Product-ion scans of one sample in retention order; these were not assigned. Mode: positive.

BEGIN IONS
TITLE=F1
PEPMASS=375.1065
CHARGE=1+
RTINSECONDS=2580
147.080 4
181.101 7
199.111 6
209.044 100
210.047 8
225.163 5
241.194 5
251.179 19
252.182 6
269.189 23
270.193 6
287.200 12
301.070 12
315.194 84
316.198 25
END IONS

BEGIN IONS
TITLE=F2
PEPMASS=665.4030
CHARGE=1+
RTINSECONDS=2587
181.101 5
225.163 5
251.179 19
269.189 21
287.200 10
315.195 100
316.198 16
END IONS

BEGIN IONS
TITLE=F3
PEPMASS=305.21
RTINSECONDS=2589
58.066 23
91.055 100
92.058 9
199.111 8
212.237 89
213.240 18
215.143 11
227.143 7
229.158 4
241.158 5
243.174 6
257.189 5
269.189 24
270.193 4
287.200 7
END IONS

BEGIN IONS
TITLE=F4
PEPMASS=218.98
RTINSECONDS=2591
67.055 9
81.070 5
109.101 100
154.941 13
172.952 12
173.132 5
END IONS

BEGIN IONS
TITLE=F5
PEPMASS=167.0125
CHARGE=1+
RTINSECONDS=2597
84.960 100
93.984 5
102.022 6
102.970 30
111.021 5
120.981 7
125.986 15
END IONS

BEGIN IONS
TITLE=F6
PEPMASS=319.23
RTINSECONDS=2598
215.106 15
243.174 18
253.158 42
254.161 6
259.205 19
267.174 4
268.181 100
269.184 20
271.205 6
283.205 7
284.176 5
301.215 23
302.219 4
END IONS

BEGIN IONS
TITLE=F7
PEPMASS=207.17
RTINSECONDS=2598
84.960 100
102.970 27
120.981 6
125.986 52
143.996 14
207.174 7
END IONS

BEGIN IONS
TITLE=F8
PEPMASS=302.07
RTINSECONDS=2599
173.096 9
215.106 6
243.174 27
268.181 5
271.205 6
283.059 100
283.205 5
284.062 35
END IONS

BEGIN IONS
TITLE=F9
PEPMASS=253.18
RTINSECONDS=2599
98.976 8
116.986 6
171.074 6
180.080 40
189.085 100
198.090 11
201.094 10
207.174 34
208.177 4
243.174 11
END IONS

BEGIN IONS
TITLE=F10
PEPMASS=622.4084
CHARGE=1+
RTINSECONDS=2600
173.096 4
243.174 100
244.177 12
285.184 15
END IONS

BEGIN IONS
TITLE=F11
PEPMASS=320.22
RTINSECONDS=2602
173.096 12
215.106 5
243.174 100
244.177 17
253.158 13
254.161 7
259.205 9
267.174 5
268.181 29
269.185 17
285.184 19
286.188 4
301.215 6
END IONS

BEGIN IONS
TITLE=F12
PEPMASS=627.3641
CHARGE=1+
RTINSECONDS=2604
307.166 12
325.176 100
326.180 12
END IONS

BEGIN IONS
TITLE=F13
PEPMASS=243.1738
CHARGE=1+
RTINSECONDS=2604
173.096 100
174.099 10
187.111 8
243.174 81
END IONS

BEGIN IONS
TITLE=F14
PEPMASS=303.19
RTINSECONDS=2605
91.055 5
173.096 33
212.237 6
215.106 9
243.174 100
244.177 16
284.063 14
285.065 14
285.184 5
END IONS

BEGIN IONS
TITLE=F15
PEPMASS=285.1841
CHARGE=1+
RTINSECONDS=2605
171.080 4
183.080 5
185.095 2
197.096 6
199.111 17
201.127 3
211.111 6
213.127 11
215.106 4
225.127 30
226.130 5
229.122 4
231.137 3
238.134 3
239.142 7
241.158 3
243.137 3
254.166 13
255.173 4
267.174 38
268.177 6
285.184 100
END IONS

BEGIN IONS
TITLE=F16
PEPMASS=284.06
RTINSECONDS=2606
171.080 11
183.080 12
185.096 6
187.111 6
197.096 16
199.111 41
201.127 9
211.111 17
213.127 28
215.106 12
225.127 73
229.122 10
231.137 6
238.134 8
239.142 19
241.158 10
243.137 7
243.174 5
254.166 32
255.174 9
267.173 100
284.063 32
END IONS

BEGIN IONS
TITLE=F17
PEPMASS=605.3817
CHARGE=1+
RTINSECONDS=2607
173.096 13
243.174 100
244.177 11
END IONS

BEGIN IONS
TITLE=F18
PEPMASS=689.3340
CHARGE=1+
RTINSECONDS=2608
98.976 13
116.986 9
144.980 18
158.996 17
184.073 6
243.174 10
283.059 7
285.184 8
327.125 73
328.129 11
339.125 24
341.141 94
342.145 10
345.136 100
346.138 10
353.141 24
357.136 12
359.151 47
369.136 15
387.147 59
388.150 10
405.158 8
END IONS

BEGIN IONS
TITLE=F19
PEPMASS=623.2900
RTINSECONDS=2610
173.096 5
243.174 100
244.177 22
285.184 47
286.187 11
END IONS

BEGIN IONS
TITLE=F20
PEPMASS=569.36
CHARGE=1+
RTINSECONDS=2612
136.075 6
197.096 4
199.111 4
225.127 12
247.148 6
249.159 7
255.174 15
265.158 20
267.174 41
268.177 6
283.169 12
285.184 100
286.188 15
299.138 5
END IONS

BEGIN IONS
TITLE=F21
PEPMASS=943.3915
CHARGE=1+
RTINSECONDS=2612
243.174 5
283.059 5
285.184 14
313.037 17
331.048 12
339.016 17
356.105 6
357.027 97
358.030 12
375.037 100
376.041 13
393.048 5
398.054 4
399.037 8
417.049 4
457.400 5
581.183 21
582.185 4
593.182 9
611.193 5
END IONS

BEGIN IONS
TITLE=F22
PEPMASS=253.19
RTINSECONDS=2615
98.976 9
116.986 6
171.074 7
180.079 47
189.085 100
198.090 9
201.094 9
207.174 11
243.174 12
END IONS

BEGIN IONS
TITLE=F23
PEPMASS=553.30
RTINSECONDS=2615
69.070 5
86.097 51
136.075 100
137.079 6
184.073 6
199.180 23
204.138 6
227.175 10
243.173 6
249.159 90
250.162 8
277.154 29
284.104 8
285.184 6
299.138 57
300.142 5
317.221 5
327.133 13
367.200 4
END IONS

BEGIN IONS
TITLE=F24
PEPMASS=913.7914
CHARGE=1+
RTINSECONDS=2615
116.071 10
158.081 4
380.315 7
398.326 18
457.399 100
458.403 20
END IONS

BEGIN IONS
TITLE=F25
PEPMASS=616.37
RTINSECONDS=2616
59.050 44
117.091 7
143.019 57
144.019 6
161.029 9
173.096 22
225.127 6
243.174 100
244.177 15
267.174 13
283.059 13
285.184 83
286.187 13
293.174 4
325.163 10
337.164 4
343.174 18
344.176 6
355.174 4
383.060 8
385.185 5
401.072 5
END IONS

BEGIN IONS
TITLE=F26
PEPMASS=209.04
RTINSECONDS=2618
84.960 100
102.970 24
120.981 5
125.986 40
143.996 9
195.028 7
209.044 81
END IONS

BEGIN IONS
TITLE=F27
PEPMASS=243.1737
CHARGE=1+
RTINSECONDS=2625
173.096 100
174.099 11
187.111 9
188.022 6
243.174 79
END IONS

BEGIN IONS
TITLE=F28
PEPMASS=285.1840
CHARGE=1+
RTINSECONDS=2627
171.080 6
183.080 5
185.096 3
197.096 23
198.099 3
199.111 16
201.127 4
211.111 9
213.127 10
215.106 10
225.127 28
226.130 4
229.121 4
238.134 4
239.142 6
241.158 5
243.137 4
254.166 11
255.172 3
267.174 48
268.177 9
285.184 100
END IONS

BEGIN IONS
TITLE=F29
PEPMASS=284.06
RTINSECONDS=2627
171.080 7
183.080 5
185.096 4
187.111 4
197.095 28
199.111 17
201.127 4
211.111 11
213.127 13
215.106 12
215.142 4
225.127 36
227.069 4
229.122 6
238.134 5
239.142 9
241.158 6
243.137 4
254.166 14
255.173 4
267.173 60
284.062 100
END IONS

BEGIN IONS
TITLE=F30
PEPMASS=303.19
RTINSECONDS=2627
173.096 14
215.106 23
229.122 5
243.174 42
244.177 7
283.059 8
284.063 63
285.065 100
285.184 12
286.067 10
END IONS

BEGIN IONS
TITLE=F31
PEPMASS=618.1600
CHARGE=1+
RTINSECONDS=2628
283.059 100
284.063 12
301.070 15
END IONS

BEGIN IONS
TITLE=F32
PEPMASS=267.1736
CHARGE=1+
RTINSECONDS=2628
56.966 5
98.984 10
186.080 8
195.085 9
197.096 100
198.099 11
211.111 15
225.127 14
233.117 6
267.174 74
END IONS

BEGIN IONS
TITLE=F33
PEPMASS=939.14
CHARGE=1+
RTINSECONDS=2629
283.059 30
284.063 6
295.027 22
301.070 5
313.037 100
314.041 7
331.047 86
332.051 7
339.016 5
349.058 6
357.026 23
375.037 27
457.400 7
551.099 10
577.079 9
595.089 16
621.069 8
639.080 4
END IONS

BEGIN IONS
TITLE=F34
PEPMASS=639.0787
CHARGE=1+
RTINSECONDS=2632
259.205 24
260.209 10
261.211 5
283.059 100
284.063 17
295.027 12
301.071 9
313.037 49
314.041 5
319.225 16
320.229 8
321.232 5
331.047 38
357.026 9
375.038 10
END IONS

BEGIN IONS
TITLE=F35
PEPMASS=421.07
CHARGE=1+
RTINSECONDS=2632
149.023 8
283.059 6
295.027 27
313.037 100
314.041 15
331.047 84
332.051 12
336.052 4
339.016 11
348.020 4
349.058 6
357.027 52
358.030 7
375.037 54
376.041 8
END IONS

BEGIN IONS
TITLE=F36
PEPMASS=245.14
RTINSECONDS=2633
173.096 44
174.099 100
175.102 9
182.036 7
183.038 9
188.115 10
191.041 29
192.043 21
200.046 11
243.174 5
END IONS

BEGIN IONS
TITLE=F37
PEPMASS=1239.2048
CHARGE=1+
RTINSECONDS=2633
283.059 23
295.027 20
313.037 100
314.041 8
331.047 90
332.051 8
349.058 7
357.026 25
375.037 39
376.042 5
457.399 7
551.100 29
552.104 6
577.078 24
595.089 48
596.092 8
607.057 6
613.101 7
621.068 36
622.072 8
639.079 43
640.082 9
END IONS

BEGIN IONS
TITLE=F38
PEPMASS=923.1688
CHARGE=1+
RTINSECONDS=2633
283.059 25
284.063 8
323.051 100
324.055 10
535.122 15
561.101 18
562.103 5
579.112 28
580.114 9
597.123 5
END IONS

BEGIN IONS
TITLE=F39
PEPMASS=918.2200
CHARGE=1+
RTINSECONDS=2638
283.059 100
284.063 10
301.070 31
END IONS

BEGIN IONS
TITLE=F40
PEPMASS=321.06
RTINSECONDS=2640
137.096 4
138.099 4
231.137 5
243.174 6
245.189 5
251.083 4
259.205 13
260.208 100
261.212 14
283.060 5
285.184 7
302.219 6
END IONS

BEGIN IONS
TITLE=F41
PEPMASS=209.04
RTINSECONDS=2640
84.960 100
102.970 19
125.986 36
143.996 8
145.009 5
195.028 7
209.044 92
END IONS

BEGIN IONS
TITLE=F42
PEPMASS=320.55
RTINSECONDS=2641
95.086 4
138.099 4
243.174 8
259.205 13
260.208 100
261.211 11
283.060 6
285.185 6
302.219 8
END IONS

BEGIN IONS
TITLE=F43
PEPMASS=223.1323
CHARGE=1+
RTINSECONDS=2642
149.023 100
150.026 7
171.028 9
177.054 12
179.017 10
180.034 19
183.038 13
188.022 27
192.043 21
203.050 5
223.132 76
END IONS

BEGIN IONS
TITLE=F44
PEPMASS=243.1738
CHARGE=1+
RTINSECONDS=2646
173.096 100
174.099 11
179.017 9
187.111 9
188.023 24
243.174 82
END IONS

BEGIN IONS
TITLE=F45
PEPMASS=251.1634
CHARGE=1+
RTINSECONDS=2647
149.023 5
161.007 4
170.012 10
179.017 45
188.023 100
197.028 10
209.044 8
END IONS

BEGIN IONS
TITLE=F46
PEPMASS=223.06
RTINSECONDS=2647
149.023 100
150.026 6
171.028 7
177.054 13
179.017 9
180.034 19
183.038 9
188.023 25
192.043 16
194.093 4
223.060 33
END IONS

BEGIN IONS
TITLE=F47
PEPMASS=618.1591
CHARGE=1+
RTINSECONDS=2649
283.059 100
284.063 11
301.070 16
END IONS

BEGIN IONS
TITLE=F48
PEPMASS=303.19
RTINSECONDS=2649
173.096 5
215.106 5
229.122 12
243.137 7
243.174 14
247.132 6
283.060 9
284.063 84
285.065 100
285.184 17
286.067 10
303.194 6
END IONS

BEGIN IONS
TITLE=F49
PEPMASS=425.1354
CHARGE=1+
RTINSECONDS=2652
79.055 58
81.070 91
91.055 60
93.070 52
95.086 64
105.070 96
133.064 46
157.101 45
185.132 45
195.117 53
211.148 43
227.142 63
241.158 66
242.166 75
283.059 63
283.206 56
313.037 91
331.048 100
357.026 88
366.299 45
375.036 75
425.135 61
END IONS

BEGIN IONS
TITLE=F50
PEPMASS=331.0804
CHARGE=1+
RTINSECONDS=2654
91.055 6
98.984 4
227.070 4
255.064 7
271.059 4
272.067 100
273.070 15
287.091 74
288.094 12
299.054 67
300.058 11
END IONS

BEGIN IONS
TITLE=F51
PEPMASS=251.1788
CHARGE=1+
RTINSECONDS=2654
149.023 11
170.012 9
179.017 39
188.022 100
197.028 11
209.044 5
251.179 28
END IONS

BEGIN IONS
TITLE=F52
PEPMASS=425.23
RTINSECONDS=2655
79.055 68
81.070 100
91.054 76
93.070 63
95.086 93
105.070 89
107.086 49
157.101 50
171.116 50
183.117 54
209.132 58
211.147 47
223.148 47
227.143 72
241.158 70
242.166 90
283.060 47
283.205 56
313.037 79
331.048 47
375.038 54
385.089 52
END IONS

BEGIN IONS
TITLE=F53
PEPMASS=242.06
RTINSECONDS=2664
135.044 12
173.096 100
187.111 9
188.023 8
222.991 5
END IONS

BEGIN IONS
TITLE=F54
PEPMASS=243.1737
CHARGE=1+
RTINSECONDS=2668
173.096 100
174.099 11
187.111 9
243.174 82
END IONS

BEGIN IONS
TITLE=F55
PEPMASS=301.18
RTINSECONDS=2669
283.059 100
284.063 17
END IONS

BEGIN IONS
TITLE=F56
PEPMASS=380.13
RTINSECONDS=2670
272.067 29
273.071 4
287.091 100
288.094 15
299.054 47
300.058 8
331.080 10
END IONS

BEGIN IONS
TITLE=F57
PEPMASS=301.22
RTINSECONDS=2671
271.205 4
283.059 100
283.205 4
284.063 17
END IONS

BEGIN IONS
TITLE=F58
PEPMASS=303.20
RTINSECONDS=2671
151.039 5
173.096 38
174.099 4
215.106 5
243.174 100
244.177 18
284.063 7
285.065 12
285.184 10
END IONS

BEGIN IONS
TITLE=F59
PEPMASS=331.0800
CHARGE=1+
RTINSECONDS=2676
151.039 7
255.064 9
272.067 100
273.070 16
287.090 78
288.094 12
299.054 46
300.057 7
END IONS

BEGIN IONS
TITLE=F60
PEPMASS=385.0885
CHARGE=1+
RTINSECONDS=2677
81.070 1
95.086 1
105.070 1
119.085 1
148.868 1
157.097 1
209.044 1
220.033 3
225.159 3
243.174 2
277.046 1
291.780 1
294.048 1
297.063 1
321.037 1
325.067 3
339.046 1
353.062 19
354.066 2
385.088 100
END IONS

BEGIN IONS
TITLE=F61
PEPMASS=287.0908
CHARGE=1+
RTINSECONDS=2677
69.070 3
98.984 1
111.117 2
145.101 1
199.111 2
268.177 1
269.043 3
269.189 4
272.067 25
273.070 3
287.090 100
END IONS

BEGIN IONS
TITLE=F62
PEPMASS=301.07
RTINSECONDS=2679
109.101 6
183.116 5
253.194 5
255.210 5
271.205 10
283.059 100
283.205 11
284.062 15
END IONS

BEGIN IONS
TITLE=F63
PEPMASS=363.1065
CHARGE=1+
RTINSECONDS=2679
255.065 5
272.067 63
273.071 9
287.091 100
288.094 17
299.054 49
300.057 8
END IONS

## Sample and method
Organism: Aspergillus wentii
Mass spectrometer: Q Exactive
Title: FAC-MS A terreus
